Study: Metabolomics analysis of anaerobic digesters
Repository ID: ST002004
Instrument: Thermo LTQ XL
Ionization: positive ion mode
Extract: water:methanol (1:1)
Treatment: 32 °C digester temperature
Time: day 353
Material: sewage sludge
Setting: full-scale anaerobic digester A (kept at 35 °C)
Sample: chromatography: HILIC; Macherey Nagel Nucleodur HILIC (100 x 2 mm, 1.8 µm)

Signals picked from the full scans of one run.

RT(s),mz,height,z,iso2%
1373,274.274,1.9e4,-,-
1373,286.108,1.6e4,-,-
1374,195.122,7.5e3,-,-
1375,95.060,7.5e3,-,-
1376,166.106,2.1e5,-,-
1376,482.404,7.2e3,-,-
1377,164.107,1.0e5,-,-
1377,59.059,2.5e4,-,-
1377,112.895,2.0e4,-,-
1377,286.120,1.8e4,-,-
1377,286.107,1.6e4,-,-
1377,391.284,1.3e4,-,-
1377,269.100,1.3e4,-,-
1378,164.140,1.7e4,-,-
1379,192.141,3.7e4,-,-
1379,289.113,9.6e3,-,-
1379,267.172,8.5e3,-,-
1380,206.992,9.5e3,-,-
1380,330.336,7.7e3,-,-
1380,286.128,7.6e3,-,-
1380,438.378,7.2e3,-,-
1381,164.079,1.7e4,-,-
1381,164.097,1.0e4,-,-
1381,114.091,1.1e4,-,-
1383,326.067,2.2e4,-,-
1383,164.118,1.7e4,-,-
1383,164.125,8.3e3,-,-
1384,165.109,3.1e5,1,-
1384,123.091,2.5e5,-,-
1384,124.087,1.1e4,-,-
1385,60.044,3.7e5,-,-
1385,146.094,2.1e4,-,-
1385,222.163,1.3e4,-,-
1385,571.221,9.2e3,-,-
1387,81.988,2.0e4,-,-
1387,288.117,1.5e4,-,-
1387,370.331,9.3e3,-,-
1391,112.895,2.2e4,-,-
1391,218.033,8.4e3,-,-
1391,77.071,7.2e3,-,-
1391,131.162,7.8e3,-,-
1392,60.044,3.4e5,-,-
1393,326.068,1.3e4,-,-
1393,104.107,8.8e3,-,-
1394,165.109,3.2e5,-,-
1394,146.093,1.9e4,-,-
1395,118.086,9.0e4,-,-
1395,449.216,1.1e4,-,-
1395,459.350,8.6e3,-,-
1397,60.044,3.7e5,-,-
1397,224.128,1.1e4,-,-
1397,482.404,8.4e3,-,-
1397,325.069,7.8e3,-,-
1398,123.091,3.0e5,-,-
1398,458.349,1.9e4,-,-
1398,164.080,1.0e4,-,-
1399,164.116,3.0e4,-,-
1400,165.109,3.2e5,-,-
1400,164.106,6.9e4,-,-
1400,164.113,6.7e4,-,-
1400,325.073,1.7e4,-,-
1400,268.103,1.4e4,-,-
1400,146.099,1.0e4,-,-
1401,120.966,8.6e3,-,-
1401,130.059,8.5e3,-,-
1402,59.062,9.7e3,-,-
1403,286.106,1.5e4,-,-
1403,358.368,1.0e4,-,-
1403,96.921,9.2e3,-,-
1404,60.044,3.1e5,-,-
1404,330.336,8.7e3,-,-
1405,81.044,9.4e3,-,-
1406,326.068,1.2e4,-,-
1406,164.126,8.1e3,-,-
1407,60.044,3.4e5,1,-
1407,164.104,3.5e4,-,-
1407,415.325,9.2e3,-,-
1407,66.149,7.9e3,-,-
1408,166.106,1.6e5,-,-
1409,479.276,1.5e4,-,-
1409,370.331,8.2e3,-,-
1410,96.922,7.4e3,-,-
1411,81.988,2.1e4,-,-
1411,60.044,3.4e5,-,-
1411,158.996,1.1e4,-,-
1411,288.117,9.0e3,-,-
1412,326.067,1.1e4,-,-
1414,146.094,1.9e4,-,-
1415,60.044,3.4e5,-,-
1417,114.091,1.0e4,-,-
1418,164.105,4.9e4,-,-
1419,105.042,8.1e3,-,-
1420,60.044,3.6e5,-,-
1420,123.091,2.1e5,-,-
1420,263.178,1.0e4,-,-
1421,64.015,2.3e5,-,-
1421,118.086,1.0e5,1,-
1421,131.162,8.5e3,-,-
1421,345.170,7.9e3,-,-
1423,164.113,7.0e4,-,-
1423,164.106,6.3e4,-,-
1423,286.107,1.2e4,-,-
1424,165.109,2.6e5,-,-
1424,123.091,2.1e5,-,-
1424,124.087,7.2e3,-,-
1425,164.096,1.1e4,-,-
1425,286.123,8.8e3,-,-
1426,64.015,1.9e5,-,-
1427,206.992,8.6e3,-,-
1428,164.120,1.9e4,-,-
1428,114.091,1.2e4,-,-
1428,166.116,7.7e3,-,-
1430,165.109,2.4e5,-,-
1430,164.113,5.5e4,-,-
1430,372.347,8.5e3,-,-
1431,268.097,2.0e4,-,-
1431,391.284,1.1e4,-,-
1431,81.044,1.0e4,-,-
1431,120.966,1.2e4,-,-
1431,288.117,9.2e3,-,-
1431,281.189,8.7e3,-,-
1432,60.044,3.1e5,-,-
1432,81.987,1.4e4,-,-
1432,286.108,1.1e4,-,-
1433,165.107,1.6e4,-,-
1433,325.073,1.4e4,-,-
1434,326.067,1.1e4,-,-
1434,288.117,1.1e4,-,-
1435,64.015,2.1e5,-,-
1435,164.140,9.2e3,-,-
1435,83.060,8.6e3,-,-
1436,164.106,4.6e4,-,-
1436,164.102,1.4e4,-,-
1436,204.141,7.4e3,-,-
1437,164.124,1.0e4,-,-
1437,164.122,8.7e3,-,-
1438,286.120,1.4e4,-,-
1439,165.109,2.2e5,-,-
1439,146.094,1.3e4,-,-
1440,164.117,2.8e4,-,-
1440,96.921,1.0e4,-,-
1441,459.350,7.6e3,-,-
1441,325.073,1.4e4,-,-
1441,438.379,1.0e4,-,-
1442,60.063,1.9e4,-,-
1443,166.114,1.3e4,-,-
1445,118.086,9.7e4,-,-
1446,170.128,1.8e4,-,-
1447,117.113,8.2e4,-,-
1447,164.128,7.3e3,-,-
1448,64.015,2.0e5,-,-
1448,286.121,1.3e4,-,-
1448,207.159,8.3e3,-,-
1448,95.023,7.6e3,-,-
1449,81.988,1.7e4,-,-
1449,571.220,1.0e4,-,-
1450,287.116,7.9e4,-,-
1450,326.068,1.1e4,-,-
1453,60.063,2.0e4,-,-
1453,345.170,1.0e4,-,-
1454,112.896,2.2e4,-,-
1454,268.097,1.9e4,-,-
1455,60.044,3.4e5,-,-
1455,123.091,1.7e5,-,-
1457,204.141,7.3e3,-,-
1458,165.109,1.8e5,-,-
1458,83.060,8.3e3,-,-
1461,267.171,9.8e3,-,-
1462,117.113,7.1e4,-,-
1462,286.106,1.1e4,-,-
1463,164.107,5.1e4,-,-
1463,146.094,1.1e4,-,-
1463,81.987,1.6e4,-,-
1463,325.072,1.5e4,-,-
1463,268.100,9.9e3,-,-
1463,164.124,7.8e3,-,-
1464,64.015,2.2e5,-,-
1464,79.029,9.4e3,-,-
1465,164.140,8.2e3,-,-
1466,74.096,7.9e4,-,-
1468,164.107,5.1e4,-,-
1468,286.120,1.2e4,-,-
1469,81.044,1.2e4,-,-
1469,452.394,8.2e3,-,-
1469,455.960,8.0e3,-,-
1470,164.102,1.9e4,-,-
1470,114.091,1.3e4,-,-
1472,325.072,1.5e4,-,-
1474,60.044,3.1e5,1,-
1477,60.044,3.1e5,-,-
1477,81.987,1.5e4,-,-
1479,378.321,1.1e4,-,-
1480,164.119,9.2e3,-,-
1484,81.987,1.5e4,-,-
1485,96.921,1.8e4,-,-
1486,64.015,2.4e5,1,-
1486,81.044,1.0e4,-,-
1486,136.061,7.7e3,-,-
1487,60.044,3.0e5,-,-
1487,59.059,2.2e4,-,-
1487,268.098,1.3e4,-,-
1491,286.119,2.3e4,-,-
1491,325.072,1.9e4,-,-
1491,114.893,1.0e4,-,-
1494,186.995,1.1e4,-,-
1495,64.015,2.5e5,-,-
